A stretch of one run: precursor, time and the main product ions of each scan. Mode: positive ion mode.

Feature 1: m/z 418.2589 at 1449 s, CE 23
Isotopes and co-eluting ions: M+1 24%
63.9016 [536]
86.0859 [593]
138.0313 [583]
179.0606 [561]
202.0892 [1000]
228.9600 [688]
409.0404 [511]

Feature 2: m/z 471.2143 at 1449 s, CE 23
69.8826 [166]
82.0172 [190]
185.8580 [163]
202.0893 [294]
224.9251 [162]
228.9708 [265]
235.7296 [191]
241.9328 [175]
362.0097 [183]
471.2137 [1000]

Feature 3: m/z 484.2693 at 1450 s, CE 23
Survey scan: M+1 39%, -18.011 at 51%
56.0396 [371]
56.9036 [342]
76.9764 [370]
109.0316 [367]
163.0890 [383]
259.7342 [356]
293.1140 [378]
315.3760 [430]
481.5544 [356]
484.2752 [1000]

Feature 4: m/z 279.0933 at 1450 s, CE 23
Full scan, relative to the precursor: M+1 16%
82.9072 [46]
143.1224 [42]
202.0893 [88]
228.9694 [129]
279.0931 [1000]

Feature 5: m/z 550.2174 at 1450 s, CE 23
124.0895 [190]
218.7930 [198]
228.9618 [1000]
242.7905 [209]
347.7287 [191]
387.4055 [193]
426.7391 [212]

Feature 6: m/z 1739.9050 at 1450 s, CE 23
159.6258 [545]
187.5045 [574]
202.0892 [1000]
410.3647 [621]
445.7353 [646]
501.1393 [575]
717.6289 [583]
1264.2784 [747]
1415.2736 [558]
1568.5641 [657]

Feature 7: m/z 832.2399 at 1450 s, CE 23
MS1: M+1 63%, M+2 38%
221.0847 [148]
239.0947 [110]
268.1672 [95]
281.0505 [128]
299.0621 [224]
355.0695 [1000]
415.0360 [122]
429.0883 [274]
470.8861 [93]
753.3962 [84]

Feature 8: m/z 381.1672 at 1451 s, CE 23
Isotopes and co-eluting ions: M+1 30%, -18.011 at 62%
133.9929 [58]
203.0973 [49]
228.9624 [114]
237.0353 [62]
337.7723 [54]
370.1580 [54]
381.1673 [1000]

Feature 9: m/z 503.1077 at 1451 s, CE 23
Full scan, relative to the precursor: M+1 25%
57.9719 [320]
77.8727 [295]
194.0607 [328]
209.2045 [333]
228.9652 [429]
281.0521 [545]
299.0623 [1000]
365.3828 [328]
415.0369 [935]

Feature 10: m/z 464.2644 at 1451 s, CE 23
77.0476 [654]
87.0393 [521]
106.9360 [535]
109.1059 [651]
151.1112 [619]
159.1188 [537]
202.0893 [1000]
228.9634 [647]

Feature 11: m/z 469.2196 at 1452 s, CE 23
94.8967 [270]
228.9649 [315]
386.9452 [237]
469.2202 [1000]

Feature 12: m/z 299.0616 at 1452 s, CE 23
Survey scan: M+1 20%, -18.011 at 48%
61.7811 [801]
63.4591 [733]
94.2318 [671]
104.2001 [816]
112.5769 [937]
124.4805 [801]
133.7383 [718]
183.6706 [764]
225.1275 [1000]
233.5791 [778]

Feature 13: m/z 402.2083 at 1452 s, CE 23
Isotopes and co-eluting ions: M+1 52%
95.9345 [147]
96.0184 [148]
108.0908 [162]
159.1162 [145]
165.8668 [140]
228.9663 [1000]
256.9121 [165]
264.2096 [170]
291.8501 [173]
376.8997 [166]

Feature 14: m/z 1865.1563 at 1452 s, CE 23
153.3793 [638]
176.5779 [625]
202.0893 [1000]
223.4556 [639]
269.1018 [708]
611.7451 [746]
712.4619 [626]

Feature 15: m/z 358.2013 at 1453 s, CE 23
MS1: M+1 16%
61.9061 [829]
149.8409 [895]
220.7415 [712]
228.9694 [1000]
284.1533 [803]

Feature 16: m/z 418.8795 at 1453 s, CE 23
118.0081 [190]
137.8775 [197]
184.2032 [211]
190.8643 [209]
228.9661 [1000]
339.1102 [193]

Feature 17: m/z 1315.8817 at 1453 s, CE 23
190.0056 [468]
202.0893 [1000]
212.2653 [459]
309.0305 [538]
358.3849 [512]
386.0890 [478]
466.7654 [645]
822.1414 [561]
829.4802 [514]
1038.1880 [624]

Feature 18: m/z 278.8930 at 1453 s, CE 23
60.1872 [872]
63.6833 [796]
64.8115 [959]
68.2918 [987]
87.1843 [854]
134.8111 [1000]
204.4277 [850]
245.1289 [801]

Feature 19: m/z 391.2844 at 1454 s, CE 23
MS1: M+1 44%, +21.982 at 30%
54.8187 [867]
59.6994 [836]
64.4738 [910]
67.3660 [1000]
89.5248 [918]
110.1984 [902]
127.2290 [820]
142.1427 [856]
167.3661 [911]
195.0033 [847]

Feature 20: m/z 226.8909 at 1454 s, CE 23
50.1378 [868]
50.4457 [1000]
60.2197 [918]
83.2543 [932]
94.7795 [917]
184.3488 [928]
194.9802 [928]

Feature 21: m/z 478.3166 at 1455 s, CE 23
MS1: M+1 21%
90.8905 [888]
117.1409 [877]
208.0564 [937]
346.9286 [1000]
349.8603 [902]
357.0945 [891]

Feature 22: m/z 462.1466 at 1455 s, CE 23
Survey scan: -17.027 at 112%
59.0806 [541]
65.9774 [515]
121.1573 [559]
202.0893 [1000]
252.2402 [493]
309.0294 [639]
311.0332 [504]
457.3371 [598]

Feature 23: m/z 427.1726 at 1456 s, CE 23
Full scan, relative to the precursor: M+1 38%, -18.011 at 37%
77.0650 [188]
157.0770 [224]
228.9647 [859]
286.0154 [208]
423.2524 [218]
427.1715 [1000]

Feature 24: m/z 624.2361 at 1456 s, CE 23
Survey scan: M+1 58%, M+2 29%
65.8891 [523]
155.0919 [552]
202.0893 [1000]
208.7978 [485]
209.2489 [482]
228.9627 [857]
228.9754 [678]
284.1953 [547]
345.9063 [529]
440.1104 [616]

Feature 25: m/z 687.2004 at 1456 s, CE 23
143.1706 [545]
202.0894 [1000]
299.2882 [595]
365.1593 [593]
417.1252 [632]
431.0872 [916]
492.0909 [622]

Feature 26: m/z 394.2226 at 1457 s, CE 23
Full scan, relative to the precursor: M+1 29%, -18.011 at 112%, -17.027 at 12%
62.0325 [180]
107.9619 [153]
202.0778 [1000]
228.9697 [169]
255.1858 [140]
284.7191 [141]
343.4033 [164]
384.0305 [154]

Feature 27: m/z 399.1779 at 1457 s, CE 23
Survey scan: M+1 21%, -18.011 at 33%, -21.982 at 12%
202.0780 [131]
209.1133 [28]
361.3708 [27]
399.1779 [1000]

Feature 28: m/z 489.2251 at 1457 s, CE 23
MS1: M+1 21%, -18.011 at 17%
52.0505 [60]
102.8782 [49]
161.8673 [53]
200.1466 [54]
202.0780 [315]
204.9080 [57]
217.8004 [52]
399.1515 [52]
481.2723 [59]
489.2247 [1000]

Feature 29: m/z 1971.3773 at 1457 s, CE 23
202.0780 [1000]
267.9325 [180]
419.5017 [184]
1130.1508 [207]
1934.1060 [212]

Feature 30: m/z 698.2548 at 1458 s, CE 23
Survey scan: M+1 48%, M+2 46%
120.0316 [263]
202.0783 [1000]
203.1548 [211]
212.1561 [207]
233.9836 [262]
237.7953 [245]
237.9206 [237]
293.1244 [214]
414.2547 [234]
574.1636 [254]

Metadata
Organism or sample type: Homo sapiens
Mass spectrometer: Thermo Orbitrap Exploris 240
Preparation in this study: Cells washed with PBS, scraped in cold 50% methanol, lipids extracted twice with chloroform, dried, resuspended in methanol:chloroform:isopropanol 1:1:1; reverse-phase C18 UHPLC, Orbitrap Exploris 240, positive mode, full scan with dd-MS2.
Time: 72 hours post infection
Strain: HFF-hTERT fibroblasts
Material: cultured fibroblast cells
Treatment: mock infection
This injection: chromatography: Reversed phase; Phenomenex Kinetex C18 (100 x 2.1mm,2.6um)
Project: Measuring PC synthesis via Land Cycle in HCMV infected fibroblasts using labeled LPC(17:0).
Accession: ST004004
